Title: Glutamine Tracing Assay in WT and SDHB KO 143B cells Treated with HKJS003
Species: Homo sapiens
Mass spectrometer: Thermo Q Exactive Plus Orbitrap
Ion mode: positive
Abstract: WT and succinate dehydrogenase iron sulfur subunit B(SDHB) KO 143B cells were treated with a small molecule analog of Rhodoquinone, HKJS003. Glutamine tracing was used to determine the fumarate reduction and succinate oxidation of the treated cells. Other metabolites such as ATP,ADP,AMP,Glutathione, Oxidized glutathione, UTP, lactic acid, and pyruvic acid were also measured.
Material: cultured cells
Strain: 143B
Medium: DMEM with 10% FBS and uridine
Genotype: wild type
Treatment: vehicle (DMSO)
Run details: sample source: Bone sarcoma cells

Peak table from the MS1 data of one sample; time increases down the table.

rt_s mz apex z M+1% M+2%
133 365.207 5.7e4 - - -
133 121.101 5.1e4 - - -
134 686.202 3.5e5 - - -
134 508.377 2.8e5 1 33 -
134 408.195 2.0e5 - - -
134 436.356 1.3e5 - - -
134 482.325 1.3e5 - - -
134 550.387 1.2e5 - - -
134 438.298 1.2e5 - - -
134 123.081 9.3e4 - - -
134 369.352 9.0e4 - - -
134 221.154 7.9e4 - - -
134 506.361 7.5e4 - - -
134 815.696 6.7e4 - - -
134 494.362 6.1e4 - - -
134 383.218 6.0e4 - - -
134 186.004 4.7e4 - - -
134 538.390 4.1e4 - - -
136 434.340 3.2e5 - - -
136 307.111 3.1e5 - - -
136 189.069 2.6e5 - - -
136 480.345 2.3e5 1 30 -
136 366.148 1.8e5 - - -
136 813.684 1.7e5 - - -
136 544.340 1.5e5 - - -
136 142.032 1.5e5 - - -
136 480.309 1.2e5 - - -
136 426.358 1.2e5 - - -
136 422.174 1.2e5 - - -
136 251.185 1.1e5 - - -
136 438.170 1.1e5 - - -
136 416.374 8.9e4 - - -
136 546.355 8.8e4 - - -
136 466.330 8.8e4 - - -
136 400.244 8.2e4 - - -
136 508.342 6.4e4 - - -
136 95.040 5.7e4 - - -
137 510.393 3.7e5 1 28 -
137 758.222 3.6e5 1 72 -
137 400.342 2.1e5 - - -
